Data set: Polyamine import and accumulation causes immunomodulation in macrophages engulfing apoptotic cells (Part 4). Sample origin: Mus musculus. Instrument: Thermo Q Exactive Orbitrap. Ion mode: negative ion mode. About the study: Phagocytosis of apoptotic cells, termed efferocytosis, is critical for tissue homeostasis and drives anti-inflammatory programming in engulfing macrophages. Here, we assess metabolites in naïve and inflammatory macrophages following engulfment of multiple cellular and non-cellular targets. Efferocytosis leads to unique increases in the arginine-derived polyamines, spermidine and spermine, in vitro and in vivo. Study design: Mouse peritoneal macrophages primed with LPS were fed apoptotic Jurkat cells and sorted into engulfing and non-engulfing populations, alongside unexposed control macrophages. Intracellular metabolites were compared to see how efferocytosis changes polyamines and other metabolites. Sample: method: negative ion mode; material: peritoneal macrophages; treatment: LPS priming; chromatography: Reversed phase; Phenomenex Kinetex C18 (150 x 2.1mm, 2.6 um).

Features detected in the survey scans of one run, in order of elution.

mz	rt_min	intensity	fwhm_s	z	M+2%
157.010	0.05	5.1e3	3	-	-
137.046	0.09	9.2e3	12	-	-
88.998	0.10	4.9e3	10	-	-
145.050	0.10	1.6e4	7	-	-
136.897	0.10	4.7e3	9	-	-
152.885	0.11	3.9e3	3	-	-
243.023	0.12	4.9e3	6	-	-
256.926	0.14	4.1e3	6	-	-
171.001	0.15	5.2e3	8	-	-
154.935	0.15	4.3e3	4	-	-
164.977	0.16	4.3e3	6	-	-
94.982	0.16	3.9e3	4	-	-
138.018	0.16	1.3e4	6	-	-
167.056	0.16	5.4e3	11	-	-
143.006	0.16	4.6e3	7	-	-
96.031	0.16	4.3e3	5	-	-
258.942	0.17	5.2e3	24	-	-
176.034	0.17	4.7e3	4	-	-
111.027	0.18	4.3e3	3	-	-
236.870	0.18	4.0e3	3	-	-
124.003	0.19	1.4e4	10	-	-
198.965	0.19	4.9e3	7	-	-
209.003	0.19	3.9e3	4	-	-
199.097	0.20	4.6e3	5	-	-
243.023	0.22	6.1e3	7	-	-
174.933	0.22	5.0e3	4	-	-
205.072	0.22	4.6e3	7	-	-
115.029	0.22	4.6e3	10	-	-
138.055	0.22	4.2e3	2	-	-
154.995	0.23	5.8e3	11	-	-
177.040	0.23	5.4e3	5	-	-
194.056	0.23	5.2e3	19	-	-
235.170	0.23	4.7e3	20	-	-
80.000	0.24	4.6e3	4	-	-
208.920	0.25	4.9e3	4	-	-
137.045	0.25	9.0e3	5	-	-
161.099	0.25	5.4e3	28	-	-
116.985	0.25	4.5e3	8	-	-
142.040	0.26	4.1e3	8	-	-
129.074	0.26	3.9e3	10	-	-
244.874	0.26	3.8e3	3	-	-
145.050	0.27	1.4e4	2	-	-
157.920	0.27	5.0e3	4	-	-
176.045	0.27	4.6e3	6	-	-
96.976	0.28	1.8e4	6	-	-
154.995	0.29	5.5e3	12	-	-
126.935	0.29	4.6e3	7	-	-
155.943	0.29	4.5e3	8	-	-
138.889	0.30	6.7e3	24	-	-
145.069	0.30	5.3e3	7	-	-
145.050	0.30	1.5e4	14	-	-
180.040	0.30	7.0e3	26	-	-
272.883	0.30	5.5e3	14	-	-
129.065	0.30	4.5e3	5	-	-
154.935	0.31	5.0e3	7	-	-
170.045	0.32	4.8e3	15	-	-
132.980	0.33	6.6e3	21	-	-
111.027	0.33	5.1e3	11	-	-
186.076	0.33	4.7e3	14	-	-
138.018	0.34	1.3e4	2	-	-
145.050	0.34	1.2e4	2	-	-
112.988	0.34	1.0e4	2	-	-
138.055	0.34	4.8e3	5	-	-
204.903	0.34	4.0e3	3	-	-
135.038	0.36	5.9e3	11	-	-
234.871	0.36	5.3e3	5	-	-
171.001	0.36	5.1e3	10	-	-
88.998	0.37	6.3e3	11	-	-
152.082	0.37	5.3e3	5	-	-
174.933	0.37	5.2e3	6	-	-
111.038	0.37	4.9e3	3	-	-
200.944	0.37	4.5e3	10	-	-
124.003	0.39	1.4e4	10	-	-
239.077	0.39	6.6e3	24	-	-
118.991	0.39	5.5e3	27	-	-
133.981	0.39	4.4e3	5	-	-
144.991	0.39	4.3e3	3	-	-
137.045	0.40	8.4e3	6	-	-
173.056	0.40	5.9e3	5	-	-
214.948	0.40	5.7e3	22	-	-
162.030	0.40	5.4e3	19	-	-
167.056	0.40	3.8e3	6	-	-
134.023	0.41	5.6e3	22	-	-
177.040	0.41	4.8e3	7	-	-
117.931	0.41	4.7e3	11	-	-
137.045	0.42	8.1e3	7	-	-
145.069	0.42	4.4e3	6	-	-
126.066	0.42	4.3e3	4	-	-
147.040	0.42	4.0e3	7	-	-
129.065	0.43	4.4e3	4	-	-
137.046	0.45	8.4e3	4	-	-
157.010	0.45	5.8e3	22	-	-
197.042	0.45	5.5e3	5	-	-
243.023	0.45	4.8e3	8	-	-
129.974	0.45	4.3e3	4	-	-
173.046	0.45	4.2e3	7	-	-
183.026	0.45	4.0e3	7	-	-
158.977	0.45	4.0e3	4	-	-
163.039	0.45	3.9e3	5	-	-
242.943	0.45	3.7e3	4	-	-
177.077	0.46	4.5e3	7	-	-
91.029	0.47	1.4e5	7	-	-
235.170	0.47	5.9e3	6	-	-
97.011	0.47	5.0e3	2	-	-
235.973	0.47	4.7e3	5	-	-
208.920	0.47	4.4e3	3	-	-
94.976	0.47	4.3e3	6	-	-
112.989	0.49	9.3e3	4	-	-
90.026	0.49	6.8e3	7	-	-
256.926	0.49	4.6e3	3	-	-
181.008	0.49	4.1e3	4	-	-
198.112	0.49	3.8e3	6	-	-
360.970	0.50	3.3e4	3	-	-
161.912	0.50	1.7e4	3	-	-
83.026	0.50	1.2e4	4	-	-
112.988	0.50	1.2e4	7	-	-
365.987	0.52	8.5e4	2	-	-
699.005	0.52	7.0e4	2	-	-
78.957	0.52	6.7e4	2	-	-
716.995	0.52	6.3e4	2	-	-
694.008	0.52	4.4e4	2	-	-
718.990	0.52	4.2e4	2	-	-
86.751	0.52	2.4e4	2	-	-
302.005	0.52	1.3e5	5	-	-
692.012	0.52	8.8e4	2	-	-
512.021	0.52	5.1e4	2	-	-
299.008	0.52	3.9e4	2	-	-
348.976	0.52	2.5e4	2	-	-
792.990	0.53	8.0e4	2	1	75
468.956	0.53	6.6e4	1	-	-
290.005	0.53	5.5e4	5	-	-
513.019	0.53	4.7e4	2	-	-
775.017	0.54	1.5e5	3	1	50
173.496	0.54	1.4e5	5	-	-
258.015	0.54	1.2e5	5	-	-
178.972	0.54	1.1e5	2	-	-
354.993	0.54	1.1e5	4	1	73
503.035	0.54	9.0e4	2	-	-
202.986	0.54	8.8e4	2	-	-
329.531	0.54	7.8e4	3	-	-
217.002	0.54	6.7e4	2	-	-
183.995	0.54	5.0e4	3	-	-
304.000	0.54	4.5e4	4	-	-
260.011	0.54	4.3e4	5	-	-
562.008	0.54	4.1e4	2	-	-
892.962	0.54	4.1e4	2	-	-
289.010	0.54	4.0e4	1	-	-
169.491	0.54	3.7e4	2	-	-
686.998	0.54	2.6e4	2	-	-
292.000	0.54	1.9e4	3	-	-
546.967	0.54	1.3e5	3	-	-
539.947	0.54	1.2e5	3	-	-
644.944	0.54	9.9e4	5	-	-
119.033	0.54	7.7e4	4	-	-
238.891	0.54	6.9e4	2	-	-
872.993	0.54	5.6e4	2	-	-
176.992	0.54	4.6e4	5	-	-
450.973	0.54	4.6e4	5	-	-
436.965	0.54	4.3e4	4	-	-
579.026	0.54	3.6e4	1	-	-
779.025	0.54	3.4e4	2	-	-
335.047	0.54	2.5e4	2	-	-
155.864	0.55	1.3e5	1	-	-
123.042	0.55	1.0e5	3	-	-
98.964	0.55	8.3e4	2	-	-
430.999	0.55	6.6e4	4	-	-
411.029	0.55	6.0e4	3	-	-
592.025	0.55	5.9e4	2	-	-
553.021	0.55	4.8e4	2	-	-
196.975	0.55	3.8e4	2	-	-
427.508	0.55	3.5e4	3	-	-
244.001	0.55	3.3e4	2	-	-
80.024	0.55	3.1e4	5	-	-
169.976	0.55	2.7e4	2	-	-
313.065	0.55	2.3e4	2	-	-
855.021	0.55	1.2e5	3	1	-
134.948	0.55	7.2e4	3	-	-
299.019	0.55	3.9e4	3	-	-
565.047	0.55	2.9e4	2	-	-
130.050	0.56	1.4e5	3	-	-
259.022	0.56	1.3e5	5	-	-
562.930	0.56	1.3e5	2	-	-
284.032	0.56	1.2e5	3	-	-
313.052	0.56	1.2e5	3	-	-
76.986	0.56	1.1e5	14	-	-
678.880	0.56	1.1e5	3	-	-
160.024	0.56	9.7e4	3	-	-
168.005	0.56	9.5e4	3	-	-
818.913	0.56	6.2e4	5	-	-
145.539	0.56	6.1e4	3	-	-
129.869	0.56	5.8e4	2	-	-
143.081	0.56	5.4e4	3	-	-
247.093	0.56	5.2e4	2	-	-
391.008	0.56	4.0e4	4	-	-
88.039	0.56	3.8e4	3	-	-
305.069	0.56	3.5e4	3	-	-
211.987	0.56	3.5e4	3	-	-
149.008	0.56	3.0e4	2	-	-
387.005	0.56	3.0e4	2	-	-
245.077	0.56	1.4e5	2	-	-
